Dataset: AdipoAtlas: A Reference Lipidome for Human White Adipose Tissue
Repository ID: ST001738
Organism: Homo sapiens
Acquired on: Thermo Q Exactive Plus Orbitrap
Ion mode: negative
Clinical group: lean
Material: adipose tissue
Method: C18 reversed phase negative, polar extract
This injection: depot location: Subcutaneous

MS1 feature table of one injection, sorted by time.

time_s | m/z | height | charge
107 | 184.916 | 5.0e4 | -
109 | 132.868 | 8.6e5 | -
109 | 195.811 | 3.7e4 | -
110 | 261.106 | 4.9e4 | -
110 | 270.207 | 4.2e4 | -
110 | 135.031 | 4.1e4 | -
110 | 100.926 | 3.4e4 | -
110 | 371.901 | 6.3e4 | -
110 | 288.936 | 5.2e4 | -
111 | 295.155 | 4.3e4 | -
111 | 375.843 | 3.8e4 | -
111 | 365.090 | 3.8e4 | -
112 | 177.092 | 4.0e4 | -
114 | 201.149 | 4.1e4 | -
114 | 160.956 | 6.3e4 | -
114 | 162.953 | 4.2e4 | -
116 | 115.920 | 9.7e5 | -
116 | 293.086 | 1.0e5 | 1
118 | 322.886 | 5.5e4 | -
118 | 427.858 | 3.7e4 | -
120 | 214.051 | 4.6e4 | -
126 | 236.105 | 7.8e5 | -
126 | 293.167 | 7.9e4 | -
126 | 207.139 | 4.1e4 | -
128 | 430.153 | 5.9e4 | -
128 | 497.138 | 9.1e4 | -
128 | 143.107 | 3.7e4 | -
128 | 293.187 | 3.5e4 | -
129 | 428.069 | 3.8e5 | -
129 | 418.040 | 3.3e5 | 1
129 | 438.098 | 2.8e5 | -
129 | 381.150 | 2.0e5 | -
129 | 393.100 | 1.9e5 | -
129 | 220.146 | 1.6e5 | 1
129 | 430.066 | 1.2e5 | -
129 | 377.137 | 6.2e4 | -
129 | 267.160 | 5.3e4 | -
129 | 506.085 | 4.0e4 | -
129 | 424.137 | 4.0e4 | -
129 | 422.034 | 3.8e4 | -
129 | 352.137 | 3.6e4 | -
129 | 211.134 | 1.6e5 | 1
129 | 491.121 | 1.2e5 | -
129 | 387.286 | 1.1e5 | -
129 | 293.167 | 8.3e4 | -
129 | 640.270 | 5.6e4 | -
129 | 407.156 | 3.6e4 | -
130 | 223.134 | 5.1e4 | -
130 | 295.179 | 4.8e4 | -
130 | 421.040 | 3.9e4 | -
131 | 422.103 | 6.8e4 | -
131 | 441.106 | 4.0e4 | -
131 | 612.320 | 3.4e4 | -
131 | 378.153 | 8.5e4 | -
131 | 209.154 | 6.7e4 | -
132 | 361.163 | 1.1e6 | 1
132 | 429.150 | 2.9e5 | -
132 | 351.134 | 1.3e5 | -
132 | 609.340 | 5.8e4 | -
132 | 413.125 | 4.7e4 | -
132 | 394.104 | 3.6e4 | -
132 | 574.072 | 3.5e4 | -
132 | 236.105 | 9.2e5 | 1
132 | 309.170 | 7.1e5 | 1
132 | 221.154 | 6.2e5 | 1
132 | 409.144 | 5.2e5 | 1
132 | 423.133 | 1.7e5 | -
132 | 329.152 | 1.4e5 | 1
132 | 461.088 | 1.2e5 | -
132 | 376.098 | 9.9e4 | -
132 | 611.316 | 8.3e4 | -
132 | 587.359 | 7.6e4 | 1
132 | 439.101 | 6.7e4 | -
132 | 391.074 | 6.6e4 | -
132 | 272.036 | 6.4e4 | -
132 | 529.075 | 6.1e4 | -
132 | 353.131 | 5.8e4 | -
132 | 401.103 | 4.7e4 | -
132 | 337.183 | 4.5e4 | -
132 | 419.122 | 4.4e4 | -
132 | 433.093 | 4.1e4 | -
132 | 565.125 | 3.4e4 | -
133 | 132.868 | 1.1e6 | -
133 | 187.134 | 1.5e5 | 1
133 | 429.072 | 7.2e4 | -
133 | 559.108 | 5.6e4 | -
133 | 382.153 | 4.2e4 | -
133 | 597.062 | 4.1e4 | -
133 | 383.145 | 3.4e4 | -
133 | 383.071 | 5.5e4 | -
133 | 279.160 | 4.6e4 | -
133 | 356.171 | 3.8e4 | -
134 | 293.183 | 3.9e4 | -
136 | 210.077 | 5.9e4 | -
138 | 377.158 | 5.8e4 | -
138 | 196.142 | 3.7e4 | -
139 | 307.116 | 9.1e4 | -
139 | 288.936 | 5.9e4 | -
140 | 148.939 | 4.5e4 | -
140 | 195.139 | 2.3e5 | -
140 | 395.243 | 1.9e5 | 1
144 | 201.149 | 4.0e4 | -
145 | 558.119 | 5.6e4 | 1
145 | 338.859 | 5.5e4 | -
145 | 538.061 | 4.8e4 | -
146 | 288.936 | 6.4e4 | -
147 | 227.129 | 7.1e4 | -
147 | 548.090 | 5.7e4 | -
147 | 194.924 | 5.9e4 | -
147 | 215.165 | 4.0e4 | -
148 | 288.936 | 6.2e4 | -
148 | 335.197 | 3.6e4 | -
150 | 116.928 | 1.1e6 | -
150 | 204.957 | 3.8e4 | -
151 | 194.082 | 2.4e5 | 1
151 | 197.890 | 4.4e4 | -
152 | 320.886 | 2.3e5 | -
152 | 192.929 | 1.5e5 | -
152 | 304.909 | 5.8e4 | -
152 | 388.873 | 1.2e5 | -
152 | 207.918 | 6.7e4 | -
153 | 163.847 | 4.5e4 | -
153 | 299.919 | 4.3e4 | -
154 | 524.848 | 6.1e4 | -
154 | 313.238 | 3.7e4 | -
155 | 146.923 | 1.1e5 | -
156 | 249.149 | 6.7e4 | 1
156 | 239.949 | 1.4e5 | -
156 | 310.857 | 5.4e4 | -
157 | 288.936 | 6.8e4 | -
157 | 390.874 | 3.8e4 | -
157 | 456.861 | 1.0e5 | -
158 | 232.764 | 1.5e5 | -
158 | 311.223 | 5.0e4 | -
158 | 230.766 | 1.4e5 | -
159 | 161.850 | 5.1e4 | -
160 | 380.068 | 1.5e5 | -
160 | 197.808 | 3.4e4 | -
162 | 189.931 | 5.0e4 | -
162 | 260.916 | 4.5e4 | -
162 | 145.941 | 4.3e4 | -
164 | 288.936 | 5.4e4 | -
165 | 267.196 | 1.4e5 | 1
166 | 293.086 | 6.3e4 | -
166 | 327.993 | 5.9e4 | -
167 | 311.186 | 9.7e4 | 1
167 | 329.990 | 4.3e4 | -
168 | 234.761 | 1.1e5 | -
169 | 291.103 | 3.4e4 | -
169 | 231.917 | 3.7e4 | -
170 | 286.051 | 1.5e5 | -
170 | 325.202 | 6.4e4 | -
170 | 297.153 | 3.4e5 | -
170 | 249.978 | 2.6e5 | -
170 | 162.839 | 1.7e5 | -
170 | 229.920 | 5.4e4 | -
172 | 157.123 | 6.6e4 | -
172 | 176.979 | 4.5e4 | -
173 | 469.110 | 5.6e4 | -
173 | 187.861 | 5.2e4 | -
173 | 350.125 | 1.2e5 | -
173 | 365.140 | 3.6e4 | -
174 | 333.135 | 4.8e5 | 1
174 | 395.105 | 5.8e4 | -
174 | 241.946 | 5.1e4 | -
174 | 411.078 | 4.5e4 | -
175 | 401.122 | 1.0e5 | -
175 | 323.106 | 7.2e4 | -
175 | 463.093 | 4.6e4 | -
175 | 265.157 | 3.5e4 | -
175 | 160.842 | 1.7e5 | -
175 | 298.156 | 5.6e4 | -
175 | 479.065 | 3.4e4 | -
176 | 438.257 | 6.1e4 | -
176 | 164.836 | 5.7e4 | -
176 | 236.759 | 4.1e4 | -
177 | 437.254 | 2.4e5 | -
180 | 288.936 | 6.6e4 | -
184 | 293.139 | 6.0e4 | -
186 | 171.139 | 1.1e5 | -
188 | 239.165 | 4.1e4 | -
189 | 264.808 | 5.8e4 | -
190 | 660.167 | 7.3e4 | -
190 | 104.947 | 2.6e5 | -
192 | 277.181 | 2.6e5 | 1
192 | 322.166 | 5.0e4 | 1
192 | 239.067 | 7.7e4 | -
198 | 458.861 | 3.7e4 | -
199 | 288.936 | 7.7e4 | -
199 | 295.173 | 3.4e4 | -
202 | 592.836 | 3.8e4 | -
203 | 501.099 | 4.4e4 | -
204 | 288.936 | 7.8e4 | -
208 | 277.144 | 3.6e4 | -
209 | 452.923 | 1.8e5 | 1
211 | 450.926 | 1.9e5 | -
213 | 257.166 | 8.7e4 | -
213 | 247.170 | 6.1e4 | -
214 | 547.041 | 4.8e4 | -
214 | 395.299 | 4.0e4 | -
216 | 394.296 | 1.6e5 | -
216 | 303.153 | 1.1e5 | 1
216 | 447.143 | 4.4e4 | -
216 | 433.266 | 5.5e4 | 1
217 | 300.067 | 6.4e4 | -
217 | 393.249 | 3.8e4 | -
218 | 379.156 | 1.5e5 | -
218 | 221.024 | 8.7e4 | -
218 | 169.833 | 6.4e4 | -
218 | 479.265 | 5.0e4 | 1
218 | 330.899 | 3.4e4 | -
219 | 313.164 | 6.2e4 | -
221 | 271.228 | 5.3e4 | -
221 | 309.174 | 7.1e5 | 1
221 | 279.163 | 4.3e4 | -
222 | 315.254 | 1.3e5 | -
222 | 377.161 | 9.3e4 | -
222 | 291.160 | 6.3e4 | 1
223 | 415.317 | 5.0e4 | -
225 | 325.202 | 3.6e5 | 1
227 | 167.836 | 7.3e4 | -
227 | 367.185 | 4.8e4 | -
232 | 288.936 | 8.9e4 | -
233 | 477.293 | 5.5e4 | 1
235 | 353.143 | 3.7e4 | -
236 | 328.903 | 7.9e4 | -
238 | 356.924 | 4.1e4 | -
238 | 288.936 | 9.0e4 | -
241 | 132.868 | 1.1e6 | -
242 | 288.936 | 9.5e4 | -
243 | 521.319 | 4.7e4 | 1
243 | 311.223 | 8.0e4 | -
244 | 221.154 | 9.3e4 | -
244 | 132.868 | 1.1e6 | -
244 | 295.227 | 1.0e5 | -
244 | 243.196 | 3.4e4 | -
246 | 353.200 | 3.7e5 | 1
246 | 421.187 | 4.7e4 | -
250 | 345.168 | 1.7e5 | -
252 | 362.158 | 3.9e4 | -
252 | 413.155 | 3.8e4 | -
252 | 346.171 | 3.8e4 | -
253 | 512.299 | 6.3e4 | 1
254 | 337.151 | 4.2e4 | -
256 | 387.156 | 4.9e4 | -
259 | 489.214 | 3.6e4 | -
261 | 421.226 | 3.1e5 | 1
261 | 397.226 | 1.8e5 | 1
261 | 339.217 | 6.2e4 | 1
261 | 168.836 | 4.6e4 | -
269 | 158.975 | 7.7e5 | -
269 | 393.171 | 1.9e5 | 1
269 | 529.146 | 4.0e4 | -
269 | 441.252 | 9.5e4 | 1
269 | 288.936 | 9.1e4 | -
269 | 461.159 | 6.5e4 | -
270 | 172.830 | 3.7e4 | -
272 | 160.935 | 1.9e5 | -
274 | 170.833 | 7.1e4 | -
275 | 538.315 | 1.6e5 | -
276 | 293.179 | 9.0e5 | 1
276 | 361.166 | 1.3e5 | 1
276 | 485.279 | 5.1e4 | -
276 | 288.936 | 9.5e4 | -
276 | 429.154 | 3.9e4 | -
277 | 158.977 | 7.1e5 | -
277 | 319.228 | 8.7e4 | 1
282 | 539.318 | 4.9e4 | -
282 | 288.936 | 9.7e4 | -
286 | 288.936 | 9.2e4 | 1
288 | 172.958 | 4.6e4 | -
289 | 256.955 | 1.8e5 | -
290 | 371.222 | 5.3e4 | 1
290 | 357.207 | 2.4e5 | 1
290 | 243.196 | 1.1e5 | -
290 | 612.330 | 5.0e4 | -
292 | 288.936 | 8.9e4 | -
295 | 289.181 | 3.9e4 | -
295 | 443.197 | 1.3e5 | -
295 | 386.249 | 1.3e5 | 1
296 | 136.872 | 6.2e4 | -
297 | 423.140 | 5.2e4 | -
297 | 381.197 | 4.2e4 | -
298 | 511.184 | 5.6e4 | -
298 | 433.168 | 8.9e4 | -
298 | 257.212 | 3.4e4 | -
299 | 414.244 | 2.3e5 | 1
299 | 249.149 | 1.3e5 | 1
300 | 521.333 | 5.0e4 | -
301 | 288.936 | 9.6e4 | 1
301 | 134.875 | 4.8e4 | -
302 | 477.306 | 3.5e4 | -
302 | 656.318 | 5.1e4 | -
303 | 422.327 | 8.5e4 | 1
303 | 588.330 | 3.7e5 | 1
303 | 425.137 | 3.7e4 | -
304 | 297.243 | 1.3e5 | 1
304 | 433.280 | 7.9e4 | 1
305 | 345.228 | 1.2e5 | -
305 | 389.254 | 9.5e4 | -
305 | 288.936 | 9.3e4 | -
307 | 500.278 | 1.5e5 | 1
307 | 257.176 | 1.5e5 | 1
307 | 288.936 | 8.9e4 | -
307 | 385.140 | 7.9e4 | 1
308 | 414.690 | 4.8e4 | -
308 | 199.170 | 4.7e4 | -
310 | 632.318 | 8.7e4 | 1
311 | 288.936 | 8.2e4 | -
311 | 700.305 | 5.1e4 | 1
312 | 564.330 | 8.0e5 | 1
313 | 295.227 | 9.0e4 | 1
313 | 526.315 | 1.5e5 | 1
315 | 225.897 | 1.1e5 | -
315 | 288.936 | 8.5e4 | -
316 | 217.865 | 1.0e5 | -
316 | 125.873 | 6.8e4 | -
316 | 265.164 | 5.4e4 | -
316 | 347.171 | 9.6e4 | -
316 | 127.870 | 4.8e4 | -
316 | 476.278 | 4.5e4 | -
318 | 341.195 | 4.9e4 | -
318 | 197.902 | 3.9e4 | -
319 | 309.186 | 7.5e4 | -
319 | 264.160 | 3.5e5 | -
319 | 475.174 | 5.5e4 | -
320 | 407.187 | 1.5e5 | 1
322 | 215.868 | 1.4e5 | -
322 | 227.894 | 4.0e4 | -
323 | 207.836 | 5.7e4 | -
323 | 288.936 | 1.0e5 | -
324 | 163.897 | 4.4e4 | -
327 | 134.894 | 4.5e4 | -
328 | 271.228 | 1.0e5 | 1
328 | 461.298 | 3.5e4 | -
330 | 337.205 | 3.8e5 | -
330 | 169.833 | 5.7e4 | -
330 | 358.260 | 4.2e4 | -
332 | 328.098 | 6.6e4 | -
332 | 338.209 | 6.3e4 | -
332 | 405.192 | 6.3e4 | 1
332 | 288.936 | 9.5e4 | -
332 | 307.195 | 7.0e4 | 1
332 | 167.836 | 7.0e4 | -
332 | 234.761 | 5.1e4 | -
336 | 288.936 | 9.0e4 | -
336 | 388.252 | 3.4e4 | -
339 | 362.247 | 1.0e5 | 1
339 | 232.763 | 7.1e4 | -
340 | 372.275 | 5.5e5 | 1
340 | 243.953 | 5.0e4 | -
340 | 239.949 | 6.4e4 | -
340 | 598.854 | 3.8e4 | -
341 | 387.156 | 1.1e5 | 1
341 | 288.936 | 1.0e5 | -
341 | 230.766 | 6.2e4 | -
341 | 243.196 | 3.7e4 | -
342 | 205.839 | 6.0e4 | -
344 | 416.374 | 2.0e5 | 1
344 | 288.936 | 9.8e4 | -
350 | 389.346 | 1.4e5 | 1
350 | 299.259 | 9.5e4 | 1
350 | 394.296 | 3.5e4 | -
351 | 299.201 | 3.8e4 | -
351 | 176.979 | 4.0e4 | -
352 | 540.330 | 7.9e5 | 1
352 | 388.343 | 6.3e5 | -
352 | 608.318 | 9.7e4 | 1
352 | 590.346 | 7.7e4 | -
352 | 676.305 | 5.7e4 | 1
357 | 381.231 | 2.1e5 | -
357 | 288.936 | 9.6e4 | -
357 | 509.288 | 7.4e4 | -
359 | 382.235 | 4.0e4 | -
363 | 271.228 | 1.1e5 | -
363 | 572.851 | 4.2e4 | -
366 | 386.197 | 2.0e5 | 1
366 | 288.936 | 1.1e5 | -
366 | 255.233 | 7.0e4 | -
366 | 447.351 | 3.5e4 | -
367 | 178.978 | 1.0e6 | -
369 | 573.390 | 7.9e5 | 1
369 | 709.365 | 4.5e4 | -
369 | 527.348 | 4.1e4 | -
370 | 425.257 | 1.0e5 | 1
370 | 641.377 | 9.5e4 | 1
370 | 572.383 | 4.7e4 | -
370 | 492.354 | 3.6e4 | -
372 | 178.977 | 1.0e6 | -
372 | 567.349 | 7.9e4 | 1
372 | 360.275 | 5.1e4 | 1
372 | 288.936 | 9.1e4 | -
374 | 473.282 | 1.4e5 | 1
375 | 288.936 | 8.7e4 | 1
377 | 609.321 | 1.3e5 | 1
377 | 744.292 | 9.3e4 | -
377 | 677.308 | 6.6e4 | -
377 | 738.275 | 5.6e4 | -
377 | 485.337 | 5.1e4 | 1
377 | 812.280 | 4.9e4 | 1
